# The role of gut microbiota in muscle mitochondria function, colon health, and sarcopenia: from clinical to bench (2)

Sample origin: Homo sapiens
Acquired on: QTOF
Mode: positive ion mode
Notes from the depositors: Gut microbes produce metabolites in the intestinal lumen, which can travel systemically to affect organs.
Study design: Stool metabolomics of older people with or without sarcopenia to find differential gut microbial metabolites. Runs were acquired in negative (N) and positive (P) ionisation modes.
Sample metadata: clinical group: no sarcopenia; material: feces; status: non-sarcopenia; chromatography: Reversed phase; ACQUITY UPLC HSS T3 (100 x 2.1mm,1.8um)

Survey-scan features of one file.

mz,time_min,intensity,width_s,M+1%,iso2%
297.242,10.25,3.5e2,10,-,-
574.319,10.26,7.9e2,4,37,-
80.948,10.26,3.9e2,12,-,-
367.282,10.28,4.8e2,3,-,-
229.141,10.28,2.8e2,4,-,-
207.159,10.29,2.9e2,4,-,-
360.293,10.32,8.0e2,2,-,-
279.232,10.32,3.5e2,14,-,-
382.275,10.33,6.3e2,3,-,-
501.364,10.33,5.7e2,3,-,-
336.326,10.34,3.8e2,2,-,-
523.349,10.35,6.6e2,2,-,-
376.318,10.35,4.2e2,2,-,-
469.328,10.35,3.6e2,4,-,-
433.331,10.36,7.5e2,5,-,-
485.323,10.36,3.4e2,8,-,-
393.240,10.39,9.1e2,4,-,-
263.237,10.40,7.9e2,6,-,-
538.386,10.41,6.1e2,7,-,-
301.293,10.41,4.0e2,5,-,-
455.313,10.43,5.5e2,14,-,-
617.473,10.46,4.2e2,16,-,-
158.963,10.46,3.1e2,3,-,-
185.115,10.46,1.0e3,3,-,-
87.044,10.46,7.2e2,4,-,-
424.363,10.46,4.1e2,6,-,-
107.967,10.46,3.9e2,5,-,-
421.308,10.47,5.1e2,3,-,-
468.389,10.47,4.9e2,34,-,-
556.440,10.47,4.0e2,6,-,-
443.347,10.47,2.8e2,3,-,-
529.889,10.48,5.2e2,34,-,-
512.415,10.48,4.6e2,34,-,-
429.329,10.48,3.1e2,2,-,-
392.315,10.49,4.7e2,4,-,-
479.313,10.49,4.3e2,7,-,-
446.326,10.50,1.0e3,4,39,-
279.232,10.50,4.0e2,3,-,-
746.561,10.51,4.6e2,10,-,-
727.496,10.51,3.8e2,3,-,-
